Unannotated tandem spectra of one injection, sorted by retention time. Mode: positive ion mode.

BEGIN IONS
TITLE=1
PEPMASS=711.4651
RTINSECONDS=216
59.063 419
149.024 151
219.174 999
279.155 118
391.283 476
391.341 280
413.263 209
414.273 243
433.366 55
462.259 57
463.406 152
480.258 153
480.392 262
480.428 135
494.237 101
494.316 74
494.357 105
494.405 193
494.440 302
638.368 81
651.372 67
694.453 73
END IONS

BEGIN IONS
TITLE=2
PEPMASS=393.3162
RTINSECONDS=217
57.073 41
71.086 61
72.090 22
114.136 19
121.028 21
149.023 999
150.026 969
151.028 622
167.033 143
168.036 153
169.038 120
231.157 23
262.152 20
279.159 30
280.162 55
281.164 84
310.315 33
325.157 19
325.277 21
325.310 60
382.299 918
382.369 19
END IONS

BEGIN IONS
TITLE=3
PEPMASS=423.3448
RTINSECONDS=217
149.024 261
150.026 194
151.028 151
167.034 31
168.040 26
169.038 31
279.162 10
280.164 24
281.165 38
307.212 8
310.308 11
325.314 14
376.262 8
382.216 12
382.303 182
382.377 7
391.357 9
393.208 10
393.235 15
393.294 459
405.377 8
423.345 999
END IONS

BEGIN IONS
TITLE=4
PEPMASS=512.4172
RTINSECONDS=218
59.062 25
133.084 61
150.026 28
177.114 36
217.141 27
283.177 125
327.196 84
327.217 24
382.255 26
382.298 102
393.296 243
393.371 20
405.340 33
423.233 21
423.343 999
451.380 44
468.220 22
468.296 42
468.322 125
468.389 238
477.409 21
512.412 262
END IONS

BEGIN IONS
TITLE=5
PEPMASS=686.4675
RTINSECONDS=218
113.131 24
149.023 540
167.033 152
177.114 17
205.086 137
261.153 34
279.159 433
283.176 38
327.199 79
382.295 28
382.312 18
391.285 999
393.294 74
423.295 23
423.344 388
468.324 42
468.382 98
512.338 93
512.414 215
512.469 19
512.497 25
686.463 29
END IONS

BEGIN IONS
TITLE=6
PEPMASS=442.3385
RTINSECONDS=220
59.051 84
117.091 77
149.026 88
150.027 124
151.028 114
175.133 128
195.119 127
233.176 46
259.189 104
289.254 64
298.310 999
312.324 219
320.289 56
321.286 51
371.310 344
388.252 60
393.332 47
394.286 62
394.311 176
425.316 511
425.376 90
442.335 358
END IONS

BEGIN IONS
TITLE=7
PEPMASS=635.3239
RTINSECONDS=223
163.110 39
219.175 57
271.212 37
279.117 24
301.140 38
381.306 45
396.396 25
401.337 24
413.268 999
436.331 48
436.414 29
447.284 39
447.296 24
464.299 27
464.325 32
464.378 58
467.133 44
505.343 81
523.195 113
579.260 107
579.289 31
635.327 641
END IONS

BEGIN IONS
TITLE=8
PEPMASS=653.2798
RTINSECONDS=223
163.111 69
219.175 102
271.207 41
279.114 31
301.141 37
381.297 50
413.264 999
447.288 49
464.360 43
467.129 67
505.331 31
505.376 49
523.207 220
579.250 48
579.273 196
580.253 49
597.215 58
635.326 934
635.449 73
636.326 153
636.354 45
653.284 363
END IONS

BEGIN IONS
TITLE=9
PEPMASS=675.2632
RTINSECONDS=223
219.175 88
271.212 57
381.298 54
413.269 915
464.357 55
467.127 54
505.357 71
523.208 191
524.204 54
541.149 75
579.267 257
580.246 56
580.271 87
597.222 190
635.327 999
635.398 59
635.444 73
636.324 452
653.281 641
653.366 53
653.455 72
675.268 457
END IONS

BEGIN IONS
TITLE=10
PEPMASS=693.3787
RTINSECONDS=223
59.063 39
301.141 349
411.952 13
413.267 999
414.268 42
415.278 48
467.138 16
523.208 27
541.158 27
579.258 43
580.268 22
597.225 19
635.323 152
636.324 48
653.287 118
675.270 135
675.488 16
691.251 14
691.360 31
691.420 177
691.481 14
693.380 280
END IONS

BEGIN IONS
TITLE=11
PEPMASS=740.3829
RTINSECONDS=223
88.113 27
301.140 208
413.264 999
414.264 103
415.268 33
415.285 31
523.192 27
579.271 47
597.195 29
635.299 28
635.329 89
636.324 90
653.284 111
675.263 140
675.366 55
691.135 32
691.229 38
691.415 190
691.461 49
693.380 461
693.488 31
740.377 58
END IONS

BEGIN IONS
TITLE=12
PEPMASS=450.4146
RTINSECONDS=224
59.063 999
60.066 102
60.084 58
89.061 19
133.089 25
149.025 29
151.095 95
347.316 219
391.290 16
395.226 21
395.252 21
395.288 22
395.310 40
395.369 38
395.390 66
433.388 76
450.413 61
END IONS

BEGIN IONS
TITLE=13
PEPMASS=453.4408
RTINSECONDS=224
59.063 130
133.085 26
149.024 32
151.097 87
239.157 37
240.150 41
347.317 605
395.249 60
395.308 84
395.339 31
395.376 43
395.394 97
418.332 29
433.364 25
433.390 89
433.406 32
436.382 61
450.245 30
450.266 35
450.342 999
450.413 207
453.446 55
END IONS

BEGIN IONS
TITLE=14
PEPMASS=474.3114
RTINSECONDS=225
59.064 208
250.064 48
306.127 77
345.159 69
347.317 514
362.191 128
393.363 96
395.313 49
395.384 69
401.221 210
418.246 52
433.388 122
433.410 46
439.354 48
450.340 999
450.416 235
453.168 119
453.258 65
453.350 173
453.421 169
453.451 65
457.285 327
END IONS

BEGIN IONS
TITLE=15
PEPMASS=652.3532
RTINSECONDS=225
306.131 69
347.314 258
362.190 245
375.329 68
401.225 268
418.251 78
450.341 522
450.423 106
453.168 75
453.309 75
453.422 100
457.285 373
474.267 498
474.296 189
474.319 124
474.345 172
474.401 220
523.197 120
579.249 90
579.275 91
635.323 999
652.348 312
END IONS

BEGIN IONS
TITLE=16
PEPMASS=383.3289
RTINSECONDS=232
59.063 23
127.111 15
145.102 15
157.105 30
295.191 21
301.142 385
311.336 15
312.259 17
312.327 832
317.320 15
319.299 16
321.290 17
335.306 17
353.162 16
353.188 17
353.245 27
353.279 139
353.310 31
353.339 52
353.356 23
365.333 21
383.332 999
END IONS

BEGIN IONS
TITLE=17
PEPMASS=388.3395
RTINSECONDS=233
71.087 22
129.054 142
147.067 134
241.181 63
259.192 105
301.142 313
312.286 16
312.329 361
339.332 17
353.194 19
353.266 52
353.301 53
353.334 55
365.335 24
371.214 17
371.232 17
371.315 321
383.160 25
383.202 16
383.270 34
383.332 999
388.339 19
END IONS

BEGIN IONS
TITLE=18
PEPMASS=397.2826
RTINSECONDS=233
59.063 80
147.066 88
173.041 61
241.175 49
241.187 70
259.191 138
285.167 50
301.143 220
312.328 423
353.289 50
353.305 47
353.335 56
357.297 42
371.231 63
371.317 674
383.155 40
383.180 47
383.329 999
388.240 62
388.324 51
388.350 47
388.386 40
END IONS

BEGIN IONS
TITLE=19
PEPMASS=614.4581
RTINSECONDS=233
173.041 87
177.091 471
259.197 76
301.142 282
312.326 329
335.124 69
341.194 82
353.307 67
353.349 74
371.238 61
371.320 578
383.224 102
383.330 792
383.358 61
388.256 98
397.256 90
397.298 264
397.333 140
397.364 82
415.303 116
467.381 89
614.462 999
END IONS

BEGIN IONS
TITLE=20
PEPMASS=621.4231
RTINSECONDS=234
59.064 269
177.091 341
259.189 41
301.141 82
312.322 92
312.343 68
336.133 114
341.197 74
371.314 244
383.238 47
383.331 409
388.255 68
388.347 82
397.290 222
397.332 101
415.250 52
439.341 46
467.370 118
579.503 40
614.394 51
614.466 999
621.431 865
END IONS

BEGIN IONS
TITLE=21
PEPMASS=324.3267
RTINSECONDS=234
59.052 148
86.100 53
87.043 107
115.074 86
131.075 39
135.112 40
139.046 41
149.025 161
173.116 60
210.123 50
220.134 51
239.242 107
279.180 96
289.207 127
294.196 59
294.212 59
311.250 61
311.267 71
311.287 261
311.306 172
311.326 41
324.326 999
END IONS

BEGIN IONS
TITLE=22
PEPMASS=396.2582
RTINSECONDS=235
59.064 362
87.043 56
101.061 83
118.121 79
149.130 54
217.144 59
239.239 55
241.179 62
256.267 167
259.186 82
294.200 61
303.297 66
307.214 93
311.304 97
321.316 165
324.184 89
324.325 313
338.216 59
338.343 999
354.345 56
371.197 266
371.312 126
END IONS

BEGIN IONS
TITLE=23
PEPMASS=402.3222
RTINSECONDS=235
256.264 65
294.198 75
303.309 64
311.308 55
321.312 132
324.194 62
324.322 320
338.224 218
338.343 999
353.351 105
371.199 132
371.247 60
371.296 72
371.322 114
371.369 156
385.328 135
396.160 50
396.252 206
396.273 206
396.302 183
396.398 81
402.320 656
END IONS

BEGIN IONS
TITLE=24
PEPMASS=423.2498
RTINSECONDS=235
205.206 174
324.324 340
338.221 130
338.344 999
340.364 130
371.251 229
371.359 156
379.243 128
385.296 364
396.255 396
396.298 211
396.330 251
402.273 162
402.322 829
402.345 337
402.385 334
405.331 152
407.239 194
407.275 399
407.312 444
407.348 102
407.374 285
END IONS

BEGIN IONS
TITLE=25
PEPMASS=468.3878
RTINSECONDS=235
133.086 334
175.129 237
283.173 750
311.305 300
324.328 754
338.332 309
338.348 999
363.298 256
385.303 510
396.263 393
396.294 232
396.335 286
396.387 393
402.318 943
402.359 288
405.369 217
407.279 589
407.375 326
423.264 387
423.327 590
423.348 285
468.389 713
END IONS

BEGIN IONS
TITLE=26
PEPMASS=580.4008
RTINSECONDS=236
119.086 433
165.031 183
183.042 247
229.001 538
283.174 106
301.142 999
302.146 946
324.329 134
338.340 301
379.109 176
407.271 112
417.161 220
423.259 83
435.171 764
468.310 140
468.380 140
477.219 578
477.311 118
477.351 320
477.405 119
563.371 379
580.394 323
END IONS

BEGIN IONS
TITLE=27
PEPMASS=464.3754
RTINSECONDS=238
74.099 209
149.023 20
171.133 10
381.309 15
391.289 60
399.247 33
399.341 14
419.328 18
419.351 11
447.905 20
449.259 14
449.337 999
449.389 32
449.408 24
451.224 27
451.269 17
451.295 10
451.340 100
451.360 48
451.379 34
451.418 16
464.379 101
END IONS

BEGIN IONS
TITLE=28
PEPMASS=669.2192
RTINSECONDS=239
59.062 133
149.030 17
171.142 19
175.150 17
203.147 17
219.174 467
301.142 21
391.288 98
399.250 48
399.276 19
399.326 29
449.338 999
451.220 32
451.289 22
451.325 57
451.354 152
451.384 46
464.258 16
464.311 27
464.370 384
596.358 89
669.216 52
END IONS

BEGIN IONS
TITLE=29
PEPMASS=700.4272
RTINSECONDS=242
198.992 34
264.099 32
303.289 661
333.297 43
350.201 32
350.343 829
381.229 34
405.291 31
405.380 135
423.327 73
423.375 62
423.395 45
440.231 39
440.283 250
440.319 261
440.351 246
440.493 33
482.258 50
607.290 35
659.269 63
665.516 52
700.429 999
END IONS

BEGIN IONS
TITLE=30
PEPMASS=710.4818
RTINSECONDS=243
59.064 76
227.129 25
303.288 240
350.264 24
350.343 330
399.241 44
405.362 22
423.321 32
423.376 46
440.213 23
440.319 271
440.397 24
482.269 25
511.417 20
537.458 20
659.287 42
659.317 31
665.499 53
683.499 20
693.349 23
700.431 999
700.541 280
END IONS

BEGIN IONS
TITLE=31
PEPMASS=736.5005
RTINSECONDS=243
59.063 56
184.073 49
303.286 164
350.343 233
405.368 47
423.324 40
440.291 72
440.318 60
440.352 54
440.393 50
482.263 72
659.299 65
665.494 60
693.363 32
700.433 951
700.535 252
700.577 114
701.412 40
710.396 117
710.490 999
710.574 61
736.508 459
END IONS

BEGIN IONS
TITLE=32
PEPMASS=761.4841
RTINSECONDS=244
179.107 42
203.143 9
219.175 788
632.334 14
688.393 37
700.430 9
710.490 11
736.505 12
744.457 105
761.486 999
END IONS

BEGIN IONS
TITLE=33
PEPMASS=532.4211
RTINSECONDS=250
119.090 28
147.064 63
241.180 141
259.194 247
273.201 21
313.273 32
357.305 25
370.142 20
371.216 21
371.230 26
371.316 999
388.191 25
388.332 52
388.371 22
423.399 21
441.400 18
458.329 29
458.408 58
458.430 56
497.386 98
515.379 22
532.416 35
END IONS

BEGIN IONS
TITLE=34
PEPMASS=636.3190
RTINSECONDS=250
117.011 28
241.178 76
259.194 304
313.273 28
353.264 26
370.150 31
371.317 999
388.290 35
388.335 27
388.350 60
458.350 54
458.434 82
497.390 189
532.282 30
532.374 25
532.408 77
532.446 35
563.243 26
589.268 48
589.302 24
619.295 860
636.321 161
END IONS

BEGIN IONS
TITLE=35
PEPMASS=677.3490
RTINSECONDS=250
59.063 91
241.180 42
259.192 112
266.185 22
313.267 28
313.284 21
371.316 582
388.337 25
423.394 18
441.392 25
458.419 101
497.374 38
497.397 55
532.373 49
532.405 41
532.435 17
589.283 90
619.298 999
636.318 165
636.459 19
636.490 89
677.339 219
END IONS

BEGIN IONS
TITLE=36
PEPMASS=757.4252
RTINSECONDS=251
163.112 37
203.144 20
219.174 966
619.295 13
672.395 32
728.466 162
745.492 999
757.429 57
END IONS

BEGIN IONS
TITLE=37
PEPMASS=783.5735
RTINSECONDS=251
219.174 249
393.297 269
413.265 121
672.418 13
728.465 137
745.486 999
757.404 26
757.442 88
757.495 20
757.564 48
757.614 14
757.645 13
783.577 129
END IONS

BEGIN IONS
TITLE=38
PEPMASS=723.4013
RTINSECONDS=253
59.063 170
219.175 55
277.147 12
301.142 485
312.217 13
312.327 295
357.257 10
369.280 23
486.442 11
608.587 13
610.407 10
610.441 13
641.295 13
652.457 9
663.447 16
663.547 21
669.389 32
669.490 448
669.613 11
669.635 21
706.481 11
723.400 999
END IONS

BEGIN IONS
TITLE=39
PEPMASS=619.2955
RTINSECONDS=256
117.012 13
163.075 112
301.142 42
305.095 11
325.311 26
340.344 7
343.153 35
343.320 8
350.343 190
357.134 9
357.183 16
357.206 13
357.271 52
360.176 11
360.209 15
360.324 177
360.377 8
361.156 16
533.218 11
563.224 36
589.289 117
619.290 999
END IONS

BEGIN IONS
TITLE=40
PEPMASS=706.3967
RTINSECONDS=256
88.113 31
163.075 13
350.341 50
357.185 13
357.281 16
360.322 49
361.165 12
413.263 10
417.216 15
427.289 12
533.216 27
563.234 49
589.283 158
619.294 999
619.413 47
619.460 32
619.492 27
619.542 17
706.393 156
END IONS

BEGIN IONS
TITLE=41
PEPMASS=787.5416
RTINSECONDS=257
59.063 107
184.072 13
301.145 17
316.187 14
350.342 62
360.324 53
397.293 49
413.256 29
415.292 17
533.238 21
563.235 19
589.285 152
619.295 999
619.361 13
619.415 42
619.442 51
619.471 15
671.385 15
706.398 382
706.488 152
706.540 52
785.009 14
END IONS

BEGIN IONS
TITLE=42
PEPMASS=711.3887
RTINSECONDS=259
59.063 50
184.074 268
325.312 13
326.340 75
351.326 19
383.350 18
400.253 16
400.318 10
400.378 135
629.499 14
630.406 22
647.275 15
647.336 11
647.380 29
647.512 999
653.333 16
694.504 21
709.124 13
711.391 543
END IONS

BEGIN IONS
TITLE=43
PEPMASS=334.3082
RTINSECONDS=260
57.073 33
59.060 61
67.056 87
121.124 29
128.957 120
151.083 97
153.054 131
299.206 503
317.300 424
334.313 999
END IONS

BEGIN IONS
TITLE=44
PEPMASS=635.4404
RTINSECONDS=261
59.063 138
191.141 43
193.121 56
247.202 47
273.219 33
287.165 84
301.133 55
334.306 153
343.229 105
343.243 34
399.361 96
416.211 65
416.239 40
416.278 121
416.316 292
443.309 59
577.388 564
594.282 42
594.359 67
594.411 368
594.461 999
594.527 44
END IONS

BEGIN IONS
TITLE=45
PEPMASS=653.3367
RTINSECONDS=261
59.063 55
227.049 34
283.107 73
287.164 25
334.308 33
339.170 49
369.178 40
413.267 37
416.271 35
416.314 110
447.169 38
577.392 227
594.325 37
594.375 34
594.411 101
594.460 390
594.534 31
597.266 41
618.434 30
635.444 890
635.518 112
653.343 999
END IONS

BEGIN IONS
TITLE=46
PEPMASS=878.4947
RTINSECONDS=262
283.110 19
339.171 17
383.253 12
385.278 17
413.265 12
577.393 31
594.415 16
594.464 44
597.274 13
635.373 12
635.445 98
635.492 27
653.346 333
653.477 31
653.530 10
653.554 20
693.489 939
878.497 999
END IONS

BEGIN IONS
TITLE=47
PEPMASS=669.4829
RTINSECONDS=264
59.063 27
312.327 116
405.309 30
405.341 23
592.319 17
592.360 13
592.451 999
669.483 205
END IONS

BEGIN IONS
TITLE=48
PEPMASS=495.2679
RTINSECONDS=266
59.063 30
174.151 44
203.125 26
301.144 51
311.295 161
363.330 18
377.362 18
383.142 24
394.301 36
395.388 22
409.380 36
413.267 846
427.378 147
436.311 125
439.201 27
444.238 39
444.305 39
444.335 46
444.405 999
459.419 18
477.225 33
495.268 174
END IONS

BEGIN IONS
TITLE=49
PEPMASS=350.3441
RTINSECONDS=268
112.077 17
127.097 11
154.126 18
198.179 13
240.235 17
242.239 10
261.258 12
268.267 11
296.328 13
303.306 94
305.314 23
320.335 12
321.315 136
323.321 30
333.296 12
337.264 12
338.343 999
340.351 280
340.391 29
350.341 375
END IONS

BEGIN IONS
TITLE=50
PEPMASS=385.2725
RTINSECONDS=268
59.064 11
163.076 48
303.309 30
321.314 70
338.341 509
340.348 26
350.340 25
359.207 11
360.195 14
360.324 999
385.269 295
END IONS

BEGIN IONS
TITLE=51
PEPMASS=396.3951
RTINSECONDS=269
59.063 999
101.060 28
163.073 17
303.301 15
321.316 42
338.342 409
340.352 15
350.345 29
360.324 771
379.233 17
379.362 15
385.213 12
385.274 318
385.348 26
396.395 250
END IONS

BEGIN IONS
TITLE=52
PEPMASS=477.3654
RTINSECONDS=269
59.063 189
175.142 20
303.309 27
321.311 44
338.342 477
340.352 28
343.144 26
350.352 44
360.324 999
361.097 21
379.211 19
379.312 22
385.274 408
394.292 19
396.220 21
396.257 224
396.291 42
396.314 64
396.396 590
417.147 26
417.172 38
436.313 50
END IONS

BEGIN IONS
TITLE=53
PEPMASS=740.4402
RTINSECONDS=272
88.114 28
279.160 12
350.342 54
427.251 15
467.243 999
467.351 136
467.409 13
517.214 13
625.519 16
653.337 42
667.353 17
723.377 19
740.443 612
END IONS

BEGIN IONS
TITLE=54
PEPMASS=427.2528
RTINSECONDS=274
88.114 15
147.117 16
149.023 184
167.034 20
215.139 17
215.157 14
223.052 40
229.003 65
271.205 26
275.171 21
279.110 49
293.178 35
297.117 12
305.031 22
335.175 50
361.094 78
417.159 999
417.368 13
419.167 146
419.319 190
419.383 12
427.249 170
END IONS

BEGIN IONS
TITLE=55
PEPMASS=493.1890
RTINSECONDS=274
102.129 23
147.021 147
147.118 91
159.020 31
159.080 17
165.031 129
210.992 54
215.083 19
223.052 49
225.069 22
229.003 83
241.061 28
249.067 24
305.035 76
305.132 40
361.096 141
361.193 67
417.159 999
417.259 21
473.223 347
473.311 22
493.191 153
END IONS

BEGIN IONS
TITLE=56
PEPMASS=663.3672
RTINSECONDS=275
59.063 24
119.085 10
223.053 10
321.030 10
377.089 27
417.157 43
453.118 27
492.346 14
493.188 16
509.188 64
565.244 35
565.266 19
605.316 112
605.439 14
621.311 999
626.409 196
638.337 145
643.291 601
643.440 111
661.296 27
663.365 179
END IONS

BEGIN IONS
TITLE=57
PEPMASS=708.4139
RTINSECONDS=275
88.113 180
621.313 84
626.412 18
638.338 18
643.295 56
663.367 35
679.364 983
679.505 12
708.416 999
END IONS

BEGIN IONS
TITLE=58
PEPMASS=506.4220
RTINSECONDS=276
59.062 19
88.113 999
116.141 63
133.081 19
147.029 91
171.138 11
186.218 34
256.275 13
321.031 99
377.078 156
377.106 191
433.141 35
433.153 161
489.189 37
489.219 349
489.296 165
506.416 318
END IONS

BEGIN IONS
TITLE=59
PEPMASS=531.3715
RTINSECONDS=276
59.064 439
119.088 31
157.112 16
165.036 11
215.135 17
227.195 24
321.027 58
377.085 69
377.107 66
433.137 22
433.162 85
464.389 13
489.212 74
489.232 24
506.251 21
506.294 32
506.319 12
506.336 55
506.378 24
506.412 171
506.459 35
531.366 999
END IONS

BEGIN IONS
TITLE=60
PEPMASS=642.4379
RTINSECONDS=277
119.086 81
215.144 39
223.051 238
241.063 44
243.177 18
271.207 81
279.115 182
297.124 39
321.029 18
335.177 83
377.094 20
397.061 82
433.154 94
453.121 356
505.355 28
509.186 751
513.195 18
565.247 295
621.311 999
625.321 172
625.405 260
642.435 122
END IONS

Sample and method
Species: Mus musculus
Material: retinal tissue
Method: QTOF positive mode
Sex: male
Time: 1 year old
Dataset: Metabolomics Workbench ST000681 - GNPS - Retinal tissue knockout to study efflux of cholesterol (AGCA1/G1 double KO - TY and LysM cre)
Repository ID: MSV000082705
